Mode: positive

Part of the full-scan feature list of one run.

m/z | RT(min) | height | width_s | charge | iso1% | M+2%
624.646 | 15.98 | 5.3e1 | 3 | - | - | -
688.659 | 15.98 | 3.8e1 | 5 | - | - | -
656.609 | 15.98 | 3.6e1 | 11 | - | - | -
694.680 | 15.98 | 3.6e1 | 4 | - | - | -
508.483 | 15.98 | 3.3e1 | 10 | - | - | -
243.886 | 15.98 | 2.4e1 | 12 | - | - | -
633.416 | 15.99 | 7.4e1 | 4 | - | - | -
615.405 | 15.99 | 5.8e1 | 5 | - | - | -
674.662 | 15.99 | 5.4e1 | 6 | - | - | -
649.410 | 15.99 | 5.4e1 | 4 | - | - | -
181.121 | 15.99 | 3.4e1 | 2 | - | - | -
228.196 | 15.99 | 3.4e1 | 5 | - | - | -
575.535 | 15.99 | 2.9e1 | 7 | - | - | -
673.421 | 15.99 | 2.7e1 | 3 | - | - | -
704.689 | 15.99 | 2.6e1 | 2 | - | - | -
655.391 | 15.99 | 2.2e1 | 4 | - | - | -
927.227 | 15.99 | 2.0e1 | 6 | - | - | -
524.518 | 16.00 | 5.5e1 | 3 | - | - | -
618.420 | 16.00 | 5.4e1 | 4 | - | - | -
538.537 | 16.00 | 5.4e1 | 3 | - | - | -
666.392 | 16.00 | 3.8e1 | 2 | - | - | -
617.571 | 16.00 | 2.9e1 | 3 | - | - | -
532.476 | 16.00 | 2.5e1 | 3 | - | - | -
597.608 | 16.00 | 2.5e1 | 4 | - | - | -
757.554 | 16.00 | 2.3e1 | 8 | - | - | -
467.284 | 16.00 | 2.2e1 | 3 | - | - | -
143.962 | 16.01 | 5.7e1 | 20 | - | - | -
631.590 | 16.01 | 3.0e1 | 5 | - | - | -
732.741 | 16.01 | 2.1e1 | 7 | - | - | -
626.672 | 16.01 | 2.1e1 | 10 | - | - | -
765.482 | 16.01 | 2.1e1 | 3 | - | - | -
439.268 | 16.02 | 6.6e1 | 3 | - | - | -
782.566 | 16.02 | 5.4e1 | 13 | - | - | -
397.290 | 16.02 | 5.3e1 | 10 | - | - | -
226.219 | 16.02 | 2.3e1 | 4 | - | - | -
275.274 | 16.02 | 6.2e1 | 5 | - | - | -
576.551 | 16.02 | 6.2e1 | 8 | - | - | -
441.301 | 16.02 | 4.9e1 | 6 | - | - | -
567.567 | 16.02 | 4.4e1 | 15 | - | - | -
665.665 | 16.02 | 3.4e1 | 6 | - | - | -
378.291 | 16.02 | 3.4e1 | 4 | - | - | -
691.690 | 16.02 | 3.3e1 | 12 | - | - | -
311.799 | 16.02 | 3.3e1 | 4 | - | - | -
712.668 | 16.02 | 2.4e1 | 5 | - | - | -
391.282 | 16.02 | 2.3e1 | 5 | - | - | -
642.600 | 16.03 | 3.9e1 | 7 | - | - | -
804.563 | 16.03 | 3.6e1 | 4 | - | - | -
551.534 | 16.03 | 3.1e1 | 8 | - | - | -
256.151 | 16.03 | 3.0e1 | 3 | - | - | -
791.519 | 16.03 | 2.5e1 | 15 | - | - | -
507.272 | 16.04 | 5.2e1 | 7 | - | - | -
536.511 | 16.04 | 4.6e1 | 4 | - | - | -
670.614 | 16.04 | 2.7e1 | 6 | - | - | -
485.346 | 16.04 | 2.4e1 | 3 | - | - | -
927.256 | 16.04 | 2.0e1 | 7 | - | - | -
756.546 | 16.05 | 5.1e1 | 11 | - | - | -
660.648 | 16.05 | 5.0e1 | 5 | 1 | 67 | -
562.522 | 16.05 | 5.0e1 | 5 | - | - | -
510.505 | 16.05 | 3.9e1 | 6 | - | - | -
229.140 | 16.05 | 2.3e1 | 5 | - | - | -
113.013 | 16.05 | 2.2e1 | 5 | - | - | -
594.586 | 16.06 | 7.0e1 | 4 | - | - | -
590.569 | 16.06 | 6.5e1 | 5 | 1 | 52 | -
804.543 | 16.06 | 4.4e1 | 10 | - | - | -
522.503 | 16.06 | 4.3e1 | 12 | - | - | -
617.582 | 16.06 | 4.2e1 | 14 | - | - | -
700.667 | 16.06 | 4.2e1 | 7 | - | - | -
706.712 | 16.06 | 3.7e1 | 10 | - | - | -
512.526 | 16.06 | 3.4e1 | 2 | - | - | -
496.482 | 16.06 | 3.0e1 | 8 | - | - | -
141.987 | 16.06 | 3.0e1 | 8 | - | - | -
657.597 | 16.06 | 2.6e1 | 3 | - | - | -
182.963 | 16.06 | 2.5e1 | 8 | - | - | -
687.648 | 16.06 | 2.0e1 | 5 | - | - | -
624.634 | 16.07 | 6.3e1 | 7 | - | - | -
579.568 | 16.07 | 5.0e1 | 17 | - | - | -
644.601 | 16.07 | 4.8e1 | 4 | - | - | -
666.673 | 16.07 | 4.8e1 | 10 | - | - | -
631.603 | 16.07 | 2.9e1 | 5 | - | - | -
730.713 | 16.07 | 2.4e1 | 7 | - | - | -
538.533 | 16.08 | 6.1e1 | 27 | - | - | -
642.590 | 16.08 | 3.6e1 | 8 | - | - | -
712.662 | 16.08 | 3.1e1 | 4 | - | - | -
520.478 | 16.08 | 2.8e1 | 5 | - | - | -
783.567 | 16.08 | 2.8e1 | 5 | - | - | -
561.512 | 16.08 | 2.6e1 | 9 | - | - | -
506.467 | 16.08 | 2.1e1 | 10 | - | - | -
564.546 | 16.08 | 7.2e1 | 16 | - | - | -
553.560 | 16.08 | 3.2e1 | 7 | - | - | -
656.609 | 16.08 | 3.2e1 | 5 | - | - | -
728.696 | 16.08 | 2.5e1 | 5 | - | - | -
650.430 | 16.08 | 2.0e1 | 8 | - | - | -
664.674 | 16.09 | 5.9e1 | 9 | - | - | -
605.570 | 16.09 | 4.8e1 | 7 | - | - | -
577.546 | 16.09 | 3.4e1 | 11 | - | - | -
570.596 | 16.09 | 2.9e1 | 10 | - | - | -
805.539 | 16.09 | 2.5e1 | 4 | - | - | -
604.580 | 16.10 | 8.4e1 | 43 | - | - | -
606.596 | 16.10 | 8.4e1 | 24 | - | - | -
588.550 | 16.10 | 5.6e1 | 23 | - | - | -
548.516 | 16.10 | 5.0e1 | 17 | - | - | -
591.562 | 16.10 | 4.5e1 | 3 | - | - | -
574.531 | 16.10 | 4.3e1 | 13 | - | - | -
651.654 | 16.10 | 3.9e1 | 8 | - | - | -
633.419 | 16.10 | 2.9e1 | 3 | - | - | -
597.608 | 16.10 | 2.8e1 | 6 | - | - | -
572.501 | 16.10 | 2.2e1 | 6 | - | - | -
594.592 | 16.11 | 7.3e1 | 14 | - | - | -
663.656 | 16.11 | 4.9e1 | 5 | - | - | -
674.665 | 16.11 | 4.7e1 | 3 | - | - | -
714.676 | 16.11 | 2.8e1 | 5 | - | - | -
638.655 | 16.12 | 6.5e1 | 9 | - | - | -
576.541 | 16.12 | 6.5e1 | 4 | - | - | -
595.591 | 16.12 | 5.3e1 | 12 | - | - | -
692.707 | 16.12 | 4.6e1 | 4 | - | - | -
756.557 | 16.12 | 4.4e1 | 8 | - | - | -
510.500 | 16.12 | 4.3e1 | 12 | - | - | -
628.572 | 16.12 | 4.1e1 | 4 | - | - | -
647.633 | 16.12 | 3.5e1 | 8 | - | - | -
657.603 | 16.12 | 3.1e1 | 7 | - | - | -
600.551 | 16.12 | 3.0e1 | 6 | - | - | -
685.640 | 16.12 | 2.8e1 | 9 | - | - | -
484.492 | 16.12 | 2.1e1 | 3 | - | - | -
614.554 | 16.13 | 4.3e1 | 3 | - | - | -
525.520 | 16.13 | 2.9e1 | 3 | - | - | -
141.984 | 16.13 | 2.6e1 | 11 | - | - | -
602.425 | 16.13 | 2.3e1 | 8 | - | - | -
674.654 | 16.13 | 5.2e1 | 5 | - | - | -
637.642 | 16.13 | 4.3e1 | 12 | - | - | -
677.686 | 16.13 | 3.1e1 | 7 | - | - | -
778.542 | 16.13 | 2.6e1 | 4 | - | - | -
514.531 | 16.13 | 2.0e1 | 9 | - | - | -
602.557 | 16.14 | 5.3e1 | 13 | - | - | -
709.454 | 16.14 | 4.7e1 | 7 | - | - | -
556.576 | 16.14 | 2.4e1 | 3 | - | - | -
494.469 | 16.14 | 2.4e1 | 6 | - | - | -
640.567 | 16.14 | 2.4e1 | 3 | - | - | -
576.547 | 16.15 | 6.4e1 | 18 | - | - | -
610.616 | 16.15 | 6.1e1 | 10 | - | - | -
536.518 | 16.15 | 5.6e1 | 35 | - | - | -
560.524 | 16.15 | 3.6e1 | 5 | - | - | -
684.646 | 16.15 | 3.5e1 | 15 | - | - | -
631.597 | 16.15 | 3.3e1 | 6 | - | - | -
226.955 | 16.15 | 2.8e1 | 8 | - | - | -
549.511 | 16.15 | 2.7e1 | 5 | - | - | -
573.509 | 16.15 | 2.3e1 | 7 | - | - | -
690.682 | 16.16 | 4.7e1 | 8 | - | - | -
560.516 | 16.16 | 3.7e1 | 4 | - | - | -
675.652 | 16.16 | 3.5e1 | 9 | - | - | -
584.392 | 16.16 | 2.4e1 | 3 | - | - | -
746.732 | 16.16 | 2.2e1 | 5 | - | - | -
599.415 | 16.17 | 8.8e1 | 9 | - | - | -
358.312 | 16.17 | 4.4e1 | 3 | - | - | -
671.636 | 16.17 | 4.4e1 | 5 | - | - | -
663.667 | 16.17 | 3.8e1 | 3 | - | - | -
649.634 | 16.17 | 3.6e1 | 4 | - | - | -
643.591 | 16.17 | 3.4e1 | 5 | - | - | -
508.486 | 16.17 | 3.2e1 | 3 | - | - | -
250.181 | 16.18 | 7.4e1 | 3 | - | - | -
594.599 | 16.18 | 7.3e1 | 3 | - | - | -
623.627 | 16.18 | 4.5e1 | 3 | - | - | -
635.620 | 16.18 | 4.5e1 | 7 | - | - | -
656.618 | 16.18 | 3.4e1 | 6 | - | - | -
520.489 | 16.18 | 3.2e1 | 14 | - | - | -
710.654 | 16.18 | 2.3e1 | 4 | - | - | -
728.678 | 16.18 | 2.2e1 | 4 | - | - | -
266.247 | 16.18 | 2.2e1 | 3 | - | - | -
578.562 | 16.18 | 8.2e1 | 30 | - | - | -
618.595 | 16.18 | 7.7e1 | 31 | - | - | -
579.559 | 16.18 | 5.6e1 | 4 | - | - | -
268.232 | 16.18 | 5.4e1 | 4 | - | - | -
652.666 | 16.18 | 4.9e1 | 10 | - | - | -
704.699 | 16.18 | 3.8e1 | 6 | - | - | -
512.515 | 16.18 | 3.7e1 | 18 | - | - | -
659.624 | 16.18 | 3.3e1 | 12 | - | - | -
691.683 | 16.18 | 3.1e1 | 3 | - | - | -
712.668 | 16.18 | 2.8e1 | 6 | - | - | -
648.647 | 16.19 | 6.6e1 | 6 | - | - | -
610.627 | 16.19 | 5.7e1 | 14 | - | - | -
586.540 | 16.19 | 2.9e1 | 5 | - | - | -
558.509 | 16.19 | 2.3e1 | 3 | - | - | -
669.599 | 16.19 | 2.3e1 | 6 | - | - | -
568.579 | 16.20 | 6.7e1 | 44 | - | - | -
624.634 | 16.20 | 6.4e1 | 6 | - | - | -
588.547 | 16.20 | 5.3e1 | 13 | - | - | -
686.656 | 16.20 | 3.5e1 | 16 | - | - | -
709.439 | 16.20 | 2.9e1 | 4 | - | - | -
711.648 | 16.20 | 2.3e1 | 4 | - | - | -
613.528 | 16.20 | 2.2e1 | 6 | - | - | -
678.687 | 16.21 | 4.9e1 | 8 | - | - | -
621.615 | 16.21 | 4.2e1 | 6 | - | - | -
642.597 | 16.21 | 3.4e1 | 4 | - | - | -
621.446 | 16.21 | 2.8e1 | 4 | - | - | -
103.956 | 16.21 | 2.6e1 | 10 | - | - | -
484.483 | 16.21 | 2.3e1 | 9 | - | - | -
630.590 | 16.22 | 6.3e1 | 7 | - | - | -
595.592 | 16.22 | 5.1e1 | 4 | - | - | -
756.566 | 16.22 | 4.6e1 | 5 | - | - | -
647.614 | 16.22 | 3.9e1 | 4 | - | - | -
577.552 | 16.22 | 3.4e1 | 2 | - | - | -
